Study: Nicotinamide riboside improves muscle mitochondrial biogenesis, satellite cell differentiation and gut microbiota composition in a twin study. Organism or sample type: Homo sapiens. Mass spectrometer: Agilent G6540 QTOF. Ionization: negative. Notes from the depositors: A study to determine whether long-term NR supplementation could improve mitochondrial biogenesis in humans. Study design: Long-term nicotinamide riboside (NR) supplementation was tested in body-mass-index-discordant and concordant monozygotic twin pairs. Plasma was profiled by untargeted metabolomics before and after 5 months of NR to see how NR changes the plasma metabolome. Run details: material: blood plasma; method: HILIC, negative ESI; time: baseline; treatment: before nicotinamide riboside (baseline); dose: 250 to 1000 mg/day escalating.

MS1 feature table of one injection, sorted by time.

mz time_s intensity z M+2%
779.003 210 1.1e3 - -
829.009 210 1.1e3 - -
773.002 210 9.7e2 - -
546.998 210 1.4e3 - -
462.177 210 1.4e3 - -
739.004 210 1.3e3 - -
764.999 210 1.2e3 - -
700.999 210 1.1e3 - -
843.007 210 9.8e2 - -
422.998 211 1.5e3 - -
668.999 211 1.4e3 - -
610.995 211 1.3e3 - -
554.999 212 1.5e3 - -
646.998 212 1.2e3 - -
743.002 212 1.1e3 - -
360.995 212 1.5e3 - -
278.990 212 1.3e3 - -
704.998 212 1.2e3 - -
653.002 212 1.2e3 - -
567.000 212 1.2e3 - -
454.990 212 1.1e3 - -
428.998 212 1.1e3 - -
751.005 212 1.1e3 - -
845.003 212 1.0e3 - -
336.995 213 1.4e3 - -
282.996 213 1.3e3 - -
500.998 213 1.5e3 - -
759.000 213 1.3e3 - -
645.000 213 1.1e3 - -
480.994 214 1.5e3 - -
474.993 214 1.3e3 - -
548.998 214 1.2e3 - -
512.997 214 1.2e3 - -
711.003 214 1.1e3 - -
348.996 215 1.3e3 - -
378.998 215 1.2e3 - -
398.999 215 1.1e3 - -
697.000 216 1.3e3 - -
484.993 216 1.3e3 - -
656.997 216 1.2e3 - -
757.005 216 1.1e3 - -
792.997 216 9.8e2 - -
346.995 216 1.4e3 - -
124.992 216 1.4e3 - -
372.994 216 1.2e3 - -
494.991 216 1.2e3 - -
771.002 216 1.1e3 - -
187.038 216 1.1e3 - -
537.002 217 1.2e3 - -
274.992 217 1.2e3 - -
586.999 217 1.2e3 - -
787.008 217 1.1e3 - -
630.994 217 1.1e3 - -
452.996 218 1.5e3 - -
450.990 218 1.4e3 - -
663.001 218 1.4e3 - -
300.996 218 1.2e3 - -
410.995 218 1.2e3 - -
424.993 218 1.1e3 - -
258.999 218 1.1e3 - -
724.998 218 9.8e2 - -
414.998 218 1.6e3 - -
665.007 218 1.4e3 - -
564.997 218 1.3e3 - -
580.992 218 1.2e3 - -
534.992 218 1.1e3 - -
380.989 218 1.0e3 - -
783.002 218 1.0e3 - -
268.988 219 1.6e3 - -
312.991 219 1.4e3 - -
316.994 219 1.3e3 - -
562.997 219 1.3e3 - -
462.997 219 1.1e3 - -
811.004 219 1.0e3 - -
412.988 219 1.4e3 - -
566.995 219 1.3e3 - -
304.996 219 1.3e3 - -
831.003 219 1.1e3 - -
516.996 220 1.6e3 - -
292.989 220 1.4e3 - -
230.990 220 1.3e3 - -
494.997 220 1.2e3 - -
284.993 220 1.2e3 - -
542.997 220 1.2e3 - -
651.000 220 1.1e3 - -
590.990 220 1.1e3 - -
745.000 220 1.0e3 - -
340.997 221 1.4e3 - -
448.993 221 1.3e3 - -
446.997 221 1.3e3 - -
306.999 221 1.2e3 - -
354.995 221 1.2e3 - -
460.991 221 1.1e3 - -
618.995 221 1.1e3 - -
514.996 221 1.4e3 - -
444.993 221 1.4e3 - -
334.990 221 1.3e3 - -
773.000 221 1.1e3 - -
627.001 222 1.5e3 - -
368.995 222 1.4e3 - -
354.991 222 1.3e3 - -
570.997 222 1.3e3 - -
638.998 222 1.2e3 - -
304.993 222 1.2e3 - -
747.000 222 1.1e3 - -
320.994 222 1.1e3 - -
242.988 222 9.9e2 - -
386.993 223 1.6e3 - -
502.998 223 1.5e3 - -
572.996 223 1.5e3 - -
480.993 223 1.1e3 - -
412.997 223 1.1e3 - -
701.005 223 1.1e3 - -
735.002 223 1.1e3 - -
286.993 223 1.1e3 - -
380.995 223 1.0e3 - -
799.001 223 1.0e3 - -
714.995 223 9.8e2 - -
357.054 223 1.1e3 - -
496.993 223 1.0e3 - -
404.996 224 1.5e3 - -
465.000 224 1.4e3 - -
707.002 224 1.0e3 - -
756.994 224 1.0e3 - -
700.996 224 1.0e3 - -
725.000 224 1.0e3 - -
837.009 224 9.7e2 - -
468.994 224 1.6e3 - -
646.999 224 1.5e3 - -
482.993 224 1.3e3 - -
428.991 224 1.3e3 - -
494.986 224 1.2e3 - -
346.991 224 1.2e3 - -
488.998 224 1.2e3 - -
761.005 224 1.0e3 - -
252.993 224 9.8e2 - -
292.985 225 9.8e2 - -
502.992 226 1.5e3 - -
775.004 226 1.4e3 - -
332.998 226 1.4e3 - -
412.993 226 1.3e3 - -
228.991 226 1.2e3 - -
526.999 226 1.1e3 - -
771.000 226 1.1e3 - -
197.808 226 1.1e3 - -
821.004 226 1.0e3 - -
486.995 226 1.4e3 - -
360.992 226 1.3e3 - -
608.998 226 1.3e3 - -
711.007 226 1.3e3 - -
687.000 226 1.2e3 - -
640.999 226 1.2e3 - -
797.004 226 1.1e3 - -
588.990 226 1.1e3 - -
763.003 226 1.1e3 - -
767.000 226 1.1e3 - -
312.996 226 1.0e3 - -
750.996 227 1.3e3 - -
544.990 227 1.2e3 - -
484.991 227 1.2e3 - -
304.991 227 1.2e3 - -
290.992 227 1.1e3 - -
643.001 227 1.1e3 - -
825.006 227 1.0e3 - -
552.998 227 1.3e3 - -
438.994 228 1.5e3 - -
580.998 228 1.5e3 - -
322.995 228 1.5e3 - -
487.000 228 1.3e3 - -
879.000 228 1.0e3 - -
793.006 228 1.0e3 - -
376.993 229 1.6e3 - -
434.995 229 1.5e3 - -
464.997 229 1.4e3 - -
372.997 229 1.4e3 - -
608.993 229 1.3e3 - -
462.991 229 1.2e3 - -
482.999 229 1.2e3 - -
254.989 229 1.1e3 - -
680.996 229 1.1e3 - -
302.989 229 1.6e3 - -
250.995 229 1.3e3 - -
710.999 229 1.2e3 - -
291.000 230 1.2e3 - -
656.994 230 1.1e3 - -
428.997 230 1.4e3 - -
621.003 230 9.9e2 - -
738.996 231 1.2e3 - -
462.995 231 1.0e3 - -
396.992 232 1.6e3 - -
497.000 232 1.5e3 - -
512.994 232 1.3e3 - -
614.993 232 1.1e3 - -
238.996 232 1.1e3 - -
805.001 232 1.0e3 - -
735.004 232 9.9e2 - -
278.996 232 9.8e2 - -
484.996 232 1.4e3 - -
370.995 232 1.4e3 - -
404.989 232 1.2e3 - -
364.994 232 1.1e3 - -
346.998 232 1.0e3 - -
454.995 233 1.4e3 - -
252.991 233 1.0e3 - -
416.997 234 1.5e3 - -
398.998 234 1.3e3 - -
286.989 234 1.2e3 - -
414.992 234 1.2e3 - -
312.990 234 1.1e3 - -
508.994 234 1.4e3 - -
332.994 234 1.3e3 - -
436.989 234 1.1e3 - -
574.996 234 1.1e3 - -
591.001 234 9.8e2 - -
420.997 235 1.3e3 - -
677.000 235 1.3e3 - -
520.998 235 1.2e3 - -
1033.988 235 1.1e3 - -
581.002 235 1.1e3 - -
655.002 235 1.3e3 - -
192.991 235 1.1e3 - -
360.994 235 1.1e3 - -
552.990 235 9.9e2 - -
386.989 236 1.4e3 - -
130.993 236 1.4e3 - -
460.997 236 1.3e3 - -
468.989 236 1.3e3 - -
586.999 237 1.3e3 - -
582.995 237 1.3e3 - -
618.999 237 1.3e3 - -
378.992 237 1.2e3 - -
644.993 237 1.2e3 - -
637.007 237 1.2e3 - -
706.997 237 1.1e3 - -
428.992 237 1.1e3 - -
402.996 237 1.5e3 - -
344.988 237 1.5e3 - -
721.001 237 1.1e3 - -
240.990 237 1.0e3 - -
436.994 238 1.6e3 - -
488.994 238 1.5e3 - -
230.988 238 1.4e3 - -
570.999 238 1.3e3 - -
334.989 238 1.1e3 - -
781.000 238 9.7e2 - -
318.989 238 1.5e3 - -
612.997 238 1.3e3 - -
630.998 238 1.3e3 - -
646.992 238 1.3e3 - -
526.997 238 1.2e3 - -
520.991 239 1.4e3 - -
669.004 239 1.3e3 - -
320.996 239 1.3e3 - -
624.999 239 1.3e3 - -
546.997 240 1.3e3 - -
568.999 240 1.2e3 - -
316.992 240 1.2e3 - -
989.005 240 1.0e3 - -
748.993 240 9.7e2 - -
713.002 240 1.4e3 - -
478.996 240 1.3e3 - -
733.002 240 1.2e3 - -
715.003 240 1.2e3 - -
322.992 240 1.1e3 - -
258.998 241 1.5e3 - -
430.995 241 1.4e3 - -
627.000 241 1.3e3 - -
697.007 241 1.2e3 - -
739.003 241 1.2e3 - -
661.000 241 1.2e3 - -
714.993 241 1.2e3 - -
769.002 241 1.1e3 - -
877.007 241 1.1e3 - -
703.000 241 1.1e3 - -
378.997 241 1.0e3 - -
843.005 241 9.9e2 - -
484.992 241 1.5e3 - -
496.997 241 1.4e3 - -
579.004 241 1.1e3 - -
815.005 241 1.1e3 - -
240.993 241 1.0e3 - -
690.996 241 1.0e3 - -
765.012 241 9.8e2 - -
671.002 242 1.5e3 - -
601.001 242 1.4e3 - -
340.993 242 1.3e3 - -
675.000 242 1.3e3 - -
454.995 242 1.2e3 - -
370.992 242 1.1e3 - -
879.009 242 1.0e3 - -
704.999 243 1.4e3 - -
521.000 243 1.4e3 - -
684.999 243 1.4e3 - -
546.998 243 1.4e3 - -
681.000 243 1.3e3 - -
560.994 243 1.2e3 - -
576.996 243 1.2e3 - -
596.997 243 1.2e3 - -
807.002 243 1.1e3 - -
559.002 243 1.1e3 - -
492.992 243 1.1e3 - -
927.005 243 1.1e3 - -
933.002 243 9.9e2 - -
901.005 243 9.7e2 - -
548.998 243 1.6e3 - -
598.998 243 1.5e3 - -
619.007 243 1.3e3 - -
388.992 243 1.3e3 - -
672.999 243 1.2e3 - -
594.986 243 1.2e3 - -
845.000 243 1.2e3 - -
628.999 243 1.2e3 - -
170.944 243 1.1e3 - -
570.992 243 1.1e3 - -
813.004 243 1.0e3 - -
755.003 243 1.0e3 - -
722.997 243 1.0e3 - -
903.004 243 9.8e2 - -
378.992 243 9.7e2 - -
450.995 244 1.6e3 - -
342.987 244 1.3e3 - -
658.999 244 1.2e3 - -
240.990 244 1.2e3 - -
717.000 244 1.2e3 - -
734.999 244 1.2e3 - -
693.002 244 1.2e3 - -
540.994 244 1.1e3 - -
790.995 244 1.1e3 - -
975.007 244 1.0e3 - -
423.000 245 1.5e3 - -
524.997 245 1.4e3 - -
464.998 245 1.4e3 - -
306.997 245 1.4e3 - -
286.985 245 1.3e3 - -
592.999 245 1.3e3 - -
721.005 245 1.1e3 - -
827.005 245 1.0e3 - -
765.001 245 9.7e2 - -
394.989 245 1.5e3 - -
498.997 245 1.5e3 - -
482.994 245 1.4e3 - -
562.999 245 1.4e3 - -
763.000 245 1.3e3 - -
711.001 245 1.2e3 - -
322.997 245 1.1e3 - -
653.001 245 1.1e3 - -
883.004 245 1.0e3 - -
634.999 246 1.2e3 - -
552.989 246 1.0e3 - -
502.996 246 1.6e3 - -
510.997 246 1.6e3 - -
697.000 246 1.3e3 - -
594.995 246 1.3e3 - -
652.995 246 1.3e3 - -
560.999 246 1.1e3 - -
310.995 246 1.0e3 - -
312.991 246 1.0e3 - -
262.994 247 1.6e3 - -
324.991 247 1.5e3 - -
530.998 247 1.3e3 - -
687.003 247 1.3e3 - -
532.996 248 1.5e3 - -
332.997 248 1.4e3 - -
756.998 248 1.1e3 - -
829.002 248 1.0e3 - -
861.003 248 9.9e2 - -
923.007 248 9.9e2 - -
588.995 248 1.3e3 - -
256.986 248 1.3e3 - -
785.001 248 1.2e3 - -
921.013 248 1.2e3 - -
520.998 248 1.1e3 - -
753.000 248 1.1e3 - -
851.004 248 1.0e3 - -
831.005 248 1.0e3 - -
452.996 249 1.5e3 - -
330.990 249 1.5e3 - -
506.994 249 1.5e3 - -
534.996 249 1.4e3 - -
632.998 249 1.3e3 - -
629.002 249 1.3e3 - -
743.009 249 1.2e3 - -
492.997 249 1.2e3 - -
668.998 249 1.2e3 - -
656.997 249 1.1e3 - -
805.008 249 1.0e3 - -
949.009 249 9.7e2 - -
810.998 249 9.6e2 - -
458.992 249 1.6e3 - -
350.995 249 1.5e3 - -
474.996 249 1.4e3 - -
528.997 249 1.4e3 - -
284.997 249 1.4e3 - -
631.000 249 1.4e3 - -
664.999 249 1.3e3 - -
476.993 249 1.3e3 - -
629.005 249 1.3e3 - -
558.996 249 1.2e3 - -
779.003 249 1.1e3 - -
749.003 249 1.1e3 - -
